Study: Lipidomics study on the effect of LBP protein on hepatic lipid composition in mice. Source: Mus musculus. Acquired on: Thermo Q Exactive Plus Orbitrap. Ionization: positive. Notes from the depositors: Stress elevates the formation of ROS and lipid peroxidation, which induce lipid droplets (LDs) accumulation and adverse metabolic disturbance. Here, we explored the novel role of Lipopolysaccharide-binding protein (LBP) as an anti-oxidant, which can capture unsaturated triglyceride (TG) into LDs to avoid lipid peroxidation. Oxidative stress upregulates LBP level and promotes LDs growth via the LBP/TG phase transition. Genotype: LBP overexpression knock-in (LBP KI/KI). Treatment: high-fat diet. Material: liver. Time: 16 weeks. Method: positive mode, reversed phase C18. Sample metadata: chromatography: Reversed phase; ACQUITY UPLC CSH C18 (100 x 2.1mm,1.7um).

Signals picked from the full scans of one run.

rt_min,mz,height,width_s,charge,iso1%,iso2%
19.02,674.579,1.2e5,19,-,-,-
19.02,1713.589,1.1e5,18,-,-,-
19.02,889.806,1.1e5,22,-,-,-
19.02,283.176,1.0e5,8,-,-,-
19.02,1715.603,9.6e4,8,-,-,-
19.02,239.150,9.4e4,91,-,-,-
19.02,344.281,8.8e4,11,-,-,-
19.02,371.281,8.2e4,34,-,-,-
19.02,639.579,8.0e4,19,-,-,-
19.02,863.792,7.9e4,16,-,-,-
19.04,852.901,2.7e5,19,1,58,-
19.04,213.204,2.7e5,90,-,-,-
19.04,852.709,2.5e5,23,-,-,-
19.04,614.575,2.4e5,161,-,-,-
19.04,1694.537,1.8e5,16,-,-,-
19.04,213.455,1.4e5,39,-,-,-
19.04,205.160,1.2e5,60,-,-,-
19.04,942.737,1.2e5,39,1,92,-
19.04,530.408,9.4e4,13,-,-,-
19.04,213.700,8.9e4,9,-,-,-
19.04,249.149,8.4e4,11,-,-,-
19.04,250.989,8.3e4,15,-,-,-
19.06,237.222,3.4e5,166,-,-,-
19.06,235.170,2.6e5,162,-,-,-
19.06,214.254,1.3e5,106,-,-,-
19.06,302.307,1.2e5,112,-,-,-
19.06,581.544,9.8e4,39,-,-,-
19.06,1747.580,9.6e4,11,-,-,-
19.06,500.397,9.5e4,57,-,-,-
19.06,941.733,8.5e4,20,-,-,-
19.06,212.700,7.8e4,41,-,-,-
19.06,220.015,7.3e4,19,-,-,-
19.08,951.918,1.2e6,28,-,-,-
19.08,220.205,2.6e5,42,-,-,-
19.08,283.284,1.9e5,120,-,-,-
19.08,925.893,1.7e5,107,-,-,-
19.08,220.457,1.6e5,67,-,-,-
19.08,220.212,1.3e5,35,-,-,-
19.08,884.851,1.3e5,122,-,-,-
19.08,608.573,1.2e5,43,-,-,-
19.08,327.218,1.0e5,34,-,-,-
19.08,370.296,9.2e4,24,-,-,-
19.11,452.397,2.0e5,156,-,-,-
19.11,369.265,1.4e5,23,-,-,-
19.11,239.129,1.0e5,28,-,-,-
19.11,584.528,9.8e4,73,-,-,-
19.11,768.710,8.2e4,8,-,-,-
19.13,301.546,2.2e5,5,-,-,-
19.13,374.291,9.1e4,15,-,-,-
19.15,366.200,2.8e5,95,-,-,-
19.15,441.374,1.5e5,113,-,-,-
19.15,381.219,1.4e5,20,-,-,-
19.15,993.967,1.0e5,14,-,-,-
19.15,260.150,9.5e4,14,-,-,-
19.15,207.103,9.3e4,19,-,-,-
19.15,479.395,9.0e4,20,-,-,-
19.15,979.951,8.9e4,18,-,-,-
19.15,636.559,8.6e4,11,-,-,-
19.15,246.244,8.5e4,11,-,-,-
19.15,226.181,7.8e4,7,-,-,-
19.17,615.578,9.5e4,82,-,-,-
19.17,528.429,8.9e4,25,-,-,-
19.17,307.228,8.8e4,14,-,-,-
19.17,223.065,8.1e4,33,-,-,-
19.20,312.254,8.0e4,15,-,-,-
19.22,225.210,2.4e5,121,-,-,-
19.22,483.410,1.3e5,23,-,-,-
19.22,371.103,8.2e4,27,-,-,-
19.24,380.215,3.3e5,166,-,-,-
19.24,502.377,1.3e5,133,-,-,-
19.24,381.300,9.5e4,56,-,-,-
19.24,399.349,9.2e4,23,-,-,-
19.24,277.181,8.2e4,15,-,-,-
19.24,344.244,8.1e4,19,-,-,-
19.26,280.265,2.3e5,163,-,-,-
19.26,229.109,2.2e5,141,-,-,-
19.26,374.328,1.1e5,50,-,-,-
19.26,401.343,1.0e5,8,-,-,-
19.26,315.254,1.0e5,24,-,-,-
19.26,272.231,7.9e4,46,-,-,-
19.29,824.865,1.0e5,69,-,-,-
19.29,251.238,9.9e4,120,-,-,-
19.29,954.841,9.6e4,16,-,-,-
19.29,373.296,7.6e4,12,-,-,-
19.31,464.147,1.1e5,79,-,-,-
19.31,476.309,9.4e4,34,-,-,-
19.31,446.123,8.9e4,61,-,-,-
19.31,220.040,8.7e4,22,-,-,-
19.31,600.523,7.6e4,23,-,-,-
19.33,221.118,1.0e5,26,-,-,-
19.33,209.191,8.8e4,45,-,-,-
19.33,327.079,8.8e4,57,-,-,-
19.33,331.004,8.5e4,31,-,-,-
19.33,847.710,8.3e4,27,-,-,-
19.33,205.123,7.7e4,10,-,-,-
19.33,509.851,7.5e4,26,-,-,-
19.33,327.218,7.4e4,8,-,-,-
19.33,530.408,7.3e4,9,-,-,-
19.36,317.146,5.5e5,149,-,-,-
19.36,899.794,4.8e5,18,-,-,-
19.36,239.226,3.8e5,144,-,-,-
19.36,482.407,3.8e5,163,-,-,-
19.36,478.391,3.4e5,163,-,-,-
19.36,924.806,3.4e5,18,-,-,-
19.36,923.798,2.8e5,7,-,-,-
19.36,658.514,1.5e5,114,-,-,-
19.36,546.403,1.3e5,92,-,-,-
19.36,852.882,1.1e5,24,-,-,-
19.36,840.797,1.1e5,86,-,-,-
19.36,811.761,1.0e5,60,-,-,-
19.36,878.920,1.0e5,23,-,-,-
19.36,374.291,1.0e5,50,-,-,-
19.36,575.506,1.0e5,26,-,-,-
19.36,283.176,1.0e5,46,-,-,-
19.36,219.198,9.8e4,11,-,-,-
19.36,228.270,9.1e4,15,-,-,-
19.36,255.124,7.3e4,11,-,-,-
19.38,301.549,2.3e5,11,-,-,-
19.38,503.416,1.2e5,137,-,-,-
19.38,490.377,1.1e5,27,-,-,-
19.38,1666.508,9.4e4,12,-,-,-
19.38,378.980,7.7e4,11,-,-,-
19.40,628.555,1.5e5,157,-,-,-
19.40,237.165,1.4e5,86,-,-,-
19.40,362.292,1.0e5,8,-,-,-
19.42,915.717,1.5e5,103,-,-,-
19.42,456.393,7.7e4,35,-,-,-
19.42,718.524,7.6e4,6,-,-,-
19.45,600.472,1.3e5,91,-,-,-
19.45,256.236,1.2e5,76,-,-,-
19.45,243.160,1.2e5,98,-,-,-
19.47,941.733,1.3e5,57,-,-,-
19.47,982.871,9.8e4,41,-,-,-
19.47,519.411,8.5e4,8,-,-,-
19.49,927.824,1.8e5,24,-,-,-
19.49,447.349,1.4e5,150,-,-,-
19.49,297.207,9.6e4,29,-,-,-
19.49,312.254,9.0e4,16,-,-,-
19.49,226.181,8.8e4,16,-,-,-
19.49,436.344,8.6e4,52,-,-,-
19.49,272.259,8.5e4,39,-,-,-
19.52,228.233,1.4e5,118,-,-,-
19.52,328.258,1.1e5,101,-,-,-
19.54,295.191,7.3e4,20,-,-,-
19.56,311.128,3.1e5,155,-,-,-
19.56,890.820,1.2e5,37,-,-,-
19.56,268.200,8.0e4,16,-,-,-
19.58,301.542,2.1e5,19,-,-,-
19.58,408.370,1.1e5,50,-,-,-
19.58,228.197,8.5e4,13,-,-,-
19.58,219.139,8.2e4,26,-,-,-
19.60,399.328,9.4e4,68,-,-,-
19.60,467.375,9.3e4,56,-,-,-
19.60,794.728,8.1e4,31,-,-,-
19.63,470.409,9.7e4,15,-,-,-
19.63,483.411,9.6e4,22,-,-,-
19.63,223.098,9.4e4,29,-,-,-
19.63,972.899,7.4e4,20,-,-,-
19.65,427.380,1.0e5,59,-,-,-
19.67,445.122,2.1e5,163,-,-,-
19.67,439.215,1.2e5,30,-,-,-
19.67,766.585,1.1e5,64,-,-,-
19.67,255.160,9.9e4,31,-,-,-
19.67,261.132,8.5e4,8,-,-,-
19.69,342.310,2.4e5,165,-,-,-
19.69,342.193,1.2e5,102,-,-,-
19.69,267.160,9.7e4,38,-,-,-
19.69,257.268,9.6e4,15,-,-,-
19.69,220.040,7.8e4,15,-,-,-
19.74,237.084,1.3e5,129,-,-,-
19.74,718.523,8.3e4,30,-,-,-
19.74,399.349,8.2e4,29,-,-,-
19.76,942.738,1.1e5,69,-,-,-
19.79,852.726,9.8e4,27,-,-,-
19.79,440.412,9.3e4,30,-,-,-
19.79,863.791,9.0e4,15,-,-,-
19.79,307.228,7.9e4,6,-,-,-
19.79,315.254,7.7e4,7,-,-,-
19.81,301.549,1.6e5,11,-,-,-
19.81,225.186,1.1e5,148,-,-,-
19.81,205.123,9.1e4,26,-,-,-
19.81,527.437,9.1e4,27,-,-,-
19.81,271.155,8.5e4,29,-,-,-
19.81,569.908,8.3e4,49,-,-,-
19.81,571.464,8.3e4,25,-,-,-
19.81,223.065,7.8e4,14,-,-,-
19.83,228.106,1.4e6,147,-,-,-
19.83,325.202,1.0e5,14,-,-,-
19.83,490.376,8.6e4,16,-,-,-
19.83,260.150,7.3e4,15,-,-,-
19.85,453.360,8.1e4,12,-,-,-
19.85,636.559,7.8e4,10,-,-,-
19.88,223.207,8.9e4,25,-,-,-
19.88,915.822,8.3e4,19,-,-,-
19.90,852.709,1.7e5,52,-,-,-
19.92,284.296,2.3e5,163,-,-,-
19.92,358.369,2.1e5,163,-,-,-
19.92,821.746,9.5e4,22,-,-,-
19.92,984.891,8.4e4,11,-,-,-
19.95,301.544,2.2e5,10,-,-,-
